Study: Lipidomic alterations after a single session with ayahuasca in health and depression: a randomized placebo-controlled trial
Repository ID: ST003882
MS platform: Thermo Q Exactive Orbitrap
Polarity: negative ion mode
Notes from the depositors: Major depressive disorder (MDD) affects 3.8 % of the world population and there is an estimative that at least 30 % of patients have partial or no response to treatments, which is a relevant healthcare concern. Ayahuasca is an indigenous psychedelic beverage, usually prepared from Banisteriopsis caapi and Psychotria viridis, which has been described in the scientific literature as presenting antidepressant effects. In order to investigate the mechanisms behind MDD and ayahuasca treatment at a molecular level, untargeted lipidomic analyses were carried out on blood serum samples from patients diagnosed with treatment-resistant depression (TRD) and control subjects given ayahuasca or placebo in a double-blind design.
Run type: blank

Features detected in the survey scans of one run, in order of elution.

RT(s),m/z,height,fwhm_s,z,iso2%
50,140.9720,2.2e5,7,-,-
50,141.0244,1.8e5,43,-,-
50,125.9001,1.7e5,26,-,-
50,131.0712,1.6e5,7,-,-
50,186.1136,1.5e5,5,-,-
50,314.9822,1.3e5,12,-,-
50,137.0357,9.5e4,5,-,-
51,159.1026,1.5e5,15,-,-
51,378.0587,9.5e4,31,-,-
51,225.1132,9.1e4,36,-,-
51,236.9922,6.8e4,18,-,-
51,201.0769,1.9e5,12,-,-
51,478.9340,1.7e5,29,-,-
51,173.1183,1.5e5,9,-,-
51,146.9719,1.2e5,10,-,-
51,263.0127,9.7e4,28,-,-
51,229.1444,8.4e4,23,-,-
51,382.9152,6.7e4,12,-,-
52,141.0111,4.5e5,12,-,-
52,358.9453,2.6e5,25,-,-
52,141.0610,2.5e5,7,-,-
52,185.1295,1.9e5,4,-,-
52,287.1500,1.7e5,5,-,-
52,145.0870,1.3e5,9,-,-
52,141.0259,1.1e5,25,-,-
52,376.8911,9.6e4,5,-,-
52,613.3316,9.1e4,4,-,-
52,172.1061,8.2e4,8,-,-
52,257.0519,8.0e4,4,-,-
52,212.8348,7.4e4,11,-,-
53,143.9914,2.6e5,61,-,-
53,181.0095,1.4e5,36,-,-
53,373.0104,1.3e5,18,-,-
53,440.9492,1.1e5,21,-,-
53,136.9360,8.5e4,104,-,-
54,121.9441,4.0e5,159,-,-
54,418.9673,1.9e5,34,-,-
54,230.0283,1.4e5,12,-,-
54,174.0019,1.3e5,4,-,-
54,171.0275,9.9e4,9,-,-
54,241.1446,9.7e4,28,-,-
54,463.0124,8.7e4,20,-,-
54,127.8973,7.6e4,67,-,-
54,300.0096,7.6e4,10,-,-
55,381.0092,2.8e5,24,-,-
55,309.1709,2.6e5,5,-,-
55,215.1289,2.0e5,6,-,-
55,144.0278,2.0e5,30,-,-
55,209.0044,1.9e5,41,-,-
55,329.2333,1.3e5,5,-,-
55,469.0293,1.3e5,20,-,-
55,457.1822,1.2e5,3,-,-
55,345.0155,1.2e5,19,-,-
55,283.0287,9.5e4,15,-,-
55,243.1601,8.4e4,32,-,-
55,287.0443,6.9e4,9,-,-
56,221.1547,3.9e5,4,1,-
56,195.1391,3.0e5,5,-,-
56,378.1533,3.0e5,4,1,-
56,269.1313,2.8e5,4,1,-
56,701.4119,1.9e5,4,1,-
56,220.1466,1.7e5,4,-,-
56,449.1500,1.3e5,4,-,-
56,350.1256,1.1e5,4,-,-
56,215.1653,1.1e5,9,-,-
56,447.1344,9.8e4,4,-,-
56,249.1496,9.6e4,7,-,-
56,351.1346,9.3e4,4,-,-
56,142.9098,7.6e4,64,-,-
57,194.9399,1.4e5,41,-,-
57,515.2860,1.1e5,4,-,-
57,356.1714,9.6e4,4,-,-
57,469.8851,7.1e4,5,-,-
57,215.0329,2.7e5,4,-,-
57,418.9130,2.4e5,35,-,-
57,987.6016,1.3e5,5,-,-
57,300.9120,1.0e5,4,-,-
57,217.0297,7.4e4,4,-,-
57,255.1605,7.0e4,9,-,-
58,141.0114,4.3e5,10,-,-
58,414.8871,4.1e5,136,-,-
58,195.0874,1.9e5,7,-,-
58,255.9603,1.9e5,54,-,-
58,241.1810,1.0e5,30,-,-
58,313.2387,7.6e4,8,-,-
58,169.1234,7.3e4,11,-,-
58,257.2123,6.9e4,11,-,-
58,365.8883,6.9e4,4,-,-
59,141.0626,2.0e5,8,-,-
59,331.1400,1.8e5,6,-,-
59,376.8914,1.2e5,13,-,-
59,218.9634,9.5e4,36,-,-
59,147.9466,6.9e4,4,-,-
60,496.8901,1.8e5,34,-,-
60,666.0597,1.5e5,5,-,-
60,125.9004,1.2e5,7,-,-
60,597.2550,1.2e5,4,-,-
60,271.1189,1.1e5,16,-,-
60,333.1554,7.9e4,9,-,-
60,217.0484,3.8e5,7,-,-
60,467.1919,2.8e5,4,-,-
60,241.1082,1.9e5,14,-,-
60,219.0455,1.5e5,5,-,-
60,534.8205,1.2e5,23,-,-
60,407.1714,1.2e5,4,-,-
60,244.0672,1.2e5,4,-,-
60,329.1608,1.0e5,17,-,-
60,142.0122,9.4e4,42,-,-
60,616.8232,8.2e4,14,-,-
60,245.1031,8.1e4,10,-,-
60,175.9540,7.8e4,24,-,-
60,171.0663,7.1e4,56,-,-
61,136.0166,4.3e5,4,-,-
61,283.1189,1.3e5,6,-,-
61,257.1032,1.1e5,13,-,-
61,509.2390,1.1e5,3,-,-
61,500.9160,1.0e5,26,-,-
61,474.9082,9.2e4,27,-,-
61,176.9837,8.9e4,26,-,-
61,475.8536,7.8e4,28,-,-
62,276.9431,3.1e5,54,-,-
62,517.2058,2.3e5,5,-,-
62,415.2338,6.7e4,16,-,-
63,141.0116,4.5e5,13,-,-
63,224.0234,2.3e5,30,-,-
63,375.1663,1.5e5,8,-,-
63,433.2083,1.4e5,5,-,-
63,333.1112,1.3e5,4,-,-
63,459.1430,1.2e5,4,-,-
63,273.1347,1.2e5,11,-,-
63,183.0331,1.1e5,42,-,-
63,327.0005,1.0e5,27,-,-
63,371.1704,8.3e4,31,-,-
63,116.9286,8.2e4,34,-,-
63,253.1081,7.6e4,3,-,-
63,199.0528,7.6e4,24,-,-
63,358.8915,7.2e4,21,-,-
63,297.1345,3.3e5,5,-,-
63,140.9723,2.3e5,21,-,-
63,115.9208,1.7e5,102,-,-
63,357.1559,1.3e5,6,-,-
63,240.9454,1.1e5,32,-,-
63,200.1737,1.1e5,29,-,-
63,149.0095,9.7e4,22,-,-
63,389.1818,9.3e4,35,-,-
63,387.2026,9.2e4,12,-,-
63,313.1297,9.1e4,8,-,-
63,489.3037,8.8e4,5,-,-
63,239.0958,8.7e4,13,-,-
63,255.1240,8.3e4,19,-,-
63,381.0327,7.7e4,7,-,-
63,280.2362,6.7e4,6,-,-
63,537.3465,6.6e4,8,-,-
64,514.3245,2.7e5,5,-,-
64,556.8569,1.6e5,34,-,-
64,118.9696,1.5e5,100,-,-
64,139.0232,1.0e5,13,-,-
64,127.9966,9.9e4,50,-,-
64,449.0979,9.1e4,44,-,-
64,209.0671,9.1e4,44,-,-
64,511.3498,8.2e4,4,-,-
64,415.1974,7.3e4,8,-,-
64,359.2082,6.8e4,4,-,-
65,146.0248,2.9e5,12,-,-
65,336.9098,2.7e5,78,-,-
65,487.3058,2.2e5,5,-,-
65,301.1447,2.2e5,7,-,-
65,463.1978,2.0e5,4,-,-
65,125.8999,9.4e4,9,-,-
65,287.0446,9.1e4,33,-,-
65,155.1078,8.8e4,87,-,-
65,337.9652,7.7e4,23,-,-
65,301.1657,7.6e4,48,-,-
65,123.0564,7.6e4,27,-,-
65,285.1819,7.3e4,3,-,-
65,452.8725,7.2e4,21,-,-
65,470.2789,7.0e4,7,-,-
65,141.0216,3.4e5,88,-,-
65,474.8539,2.1e5,134,-,-
65,256.9579,2.0e5,14,-,-
65,165.0409,1.1e5,9,-,-
65,334.9929,9.6e4,39,-,-
65,259.1553,8.9e4,27,-,-
65,336.8937,8.8e4,22,-,-
65,508.8127,8.4e4,25,-,-
65,211.0976,8.0e4,3,-,-
65,353.2004,7.5e4,5,-,-
65,141.0278,7.1e4,47,-,-
65,213.0155,6.8e4,8,-,-
66,141.0609,2.3e5,13,-,-
66,237.9497,1.6e5,9,-,-
66,176.9495,1.2e5,10,-,-
66,393.1715,1.2e5,10,-,-
66,352.9292,8.0e4,4,-,-
66,343.1760,7.2e4,18,-,-
67,346.2089,3.5e5,7,-,-
67,343.2350,2.1e5,4,-,-
67,319.1906,2.1e5,4,-,-
67,149.0608,1.5e5,12,-,-
67,396.1459,1.3e5,6,-,-
